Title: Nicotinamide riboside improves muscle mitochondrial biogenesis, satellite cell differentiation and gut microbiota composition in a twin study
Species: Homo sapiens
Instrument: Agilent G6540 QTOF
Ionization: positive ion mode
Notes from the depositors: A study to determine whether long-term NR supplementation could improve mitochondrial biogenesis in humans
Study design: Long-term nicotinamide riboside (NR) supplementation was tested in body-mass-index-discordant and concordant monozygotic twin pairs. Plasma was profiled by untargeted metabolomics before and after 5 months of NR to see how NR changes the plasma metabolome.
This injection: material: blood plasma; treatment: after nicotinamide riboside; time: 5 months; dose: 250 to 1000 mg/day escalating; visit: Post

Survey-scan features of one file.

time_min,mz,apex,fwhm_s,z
2.25,160.133,1.9e5,4,1
2.25,218.139,1.2e5,4,1
2.26,452.278,7.0e3,5,1
2.26,271.092,3.4e3,4,1
2.27,103.955,3.3e3,104,-
2.27,474.259,2.9e3,4,1
2.39,137.071,4.2e4,4,1
2.52,488.298,2.7e3,5,1
2.52,448.304,2.7e3,6,1
2.56,260.150,2.6e3,5,-
2.58,276.182,5.7e3,4,1
2.59,64.016,2.5e3,10,-
2.60,151.096,2.4e3,104,-
2.62,146.980,4.5e3,104,-
2.79,318.192,3.4e3,5,1
2.82,164.128,2.4e3,4,-
2.83,627.535,3.1e3,6,-
2.92,121.051,9.0e3,106,-
3.12,118.086,4.8e3,107,-
3.13,84.911,4.3e3,4,-
3.22,204.123,1.9e6,5,1
3.22,144.102,3.8e3,5,1
3.23,145.050,5.4e3,5,1
3.23,85.028,5.1e3,5,-
3.29,242.079,8.0e3,5,1
3.29,542.729,7.7e3,7,-
3.30,878.573,3.5e3,7,-
3.30,1048.495,3.4e3,7,-
3.30,544.728,3.2e3,7,-
3.30,626.691,3.1e3,7,-
3.30,710.651,2.9e3,7,-
3.30,1046.494,2.8e3,7,1
3.30,796.610,2.5e3,7,-
3.30,712.650,2.3e3,7,-
3.31,794.613,3.3e3,7,-
3.31,964.533,3.1e3,7,1
3.31,880.571,2.6e3,7,1
3.33,208.884,4.1e3,5,-
3.33,962.535,2.9e3,7,-
3.33,1132.454,2.7e3,6,1
3.34,122.924,4.9e4,6,1
3.34,290.847,1.8e4,7,1
3.34,206.886,1.6e4,5,-
3.34,374.807,2.7e3,7,-
3.36,79.990,4.1e4,9,1
3.36,458.769,5.3e3,7,-
3.37,415.282,2.4e3,7,1
3.40,158.118,2.9e3,5,1
3.42,1008.074,2.6e3,3,-
3.42,1006.078,2.4e3,3,-
3.43,112.896,2.2e4,5,-
3.43,114.893,9.6e3,5,-
3.43,262.759,3.8e3,4,-
3.43,336.691,2.9e3,15,-
3.43,186.828,2.5e3,15,-
3.43,334.694,2.3e3,6,-
3.44,338.688,2.4e3,13,-
3.44,260.760,2.3e3,6,-
3.53,922.010,2.9e3,14,1
3.54,338.342,3.6e4,7,1
3.56,79.990,3.8e3,29,-
3.56,158.067,3.8e3,9,-
3.59,146.118,3.3e4,7,1
3.62,382.379,6.6e3,9,1
3.69,394.353,3.7e3,70,-
3.69,526.431,3.2e3,69,-
3.73,438.379,4.1e3,70,1
3.79,132.102,5.8e3,5,1
3.79,164.075,2.4e3,4,-
3.81,262.166,3.4e3,6,1
3.83,121.051,8.5e3,47,-
3.86,144.102,4.6e4,5,1
3.88,198.128,2.8e3,68,-
3.88,284.295,2.3e3,59,-
3.88,424.363,2.3e3,64,-
3.90,482.405,3.7e3,70,-
3.96,310.311,3.0e3,49,-
4.00,178.087,8.0e3,5,1
4.00,125.107,2.5e3,58,-
4.02,130.159,3.8e3,43,-
4.05,58.065,4.6e3,6,-
4.05,176.140,4.1e3,6,-
4.06,118.086,1.0e6,5,1
4.06,235.166,7.0e3,3,1
4.06,59.073,6.6e3,4,-
4.06,162.124,6.3e3,5,1
4.06,156.042,4.2e3,5,1
4.21,130.086,6.2e4,4,1
4.21,84.081,4.2e3,4,-
4.23,166.087,3.5e5,4,1
4.23,120.081,5.4e4,4,1
4.24,149.060,2.4e3,4,-
4.27,146.980,2.9e3,49,-
4.31,132.102,4.6e5,4,1
4.31,86.096,7.7e4,4,1
4.31,186.113,9.7e3,4,1
4.33,202.119,6.4e3,6,1
4.34,143.073,3.5e3,4,-
4.34,132.081,3.4e3,4,-
4.35,205.098,3.7e5,4,1
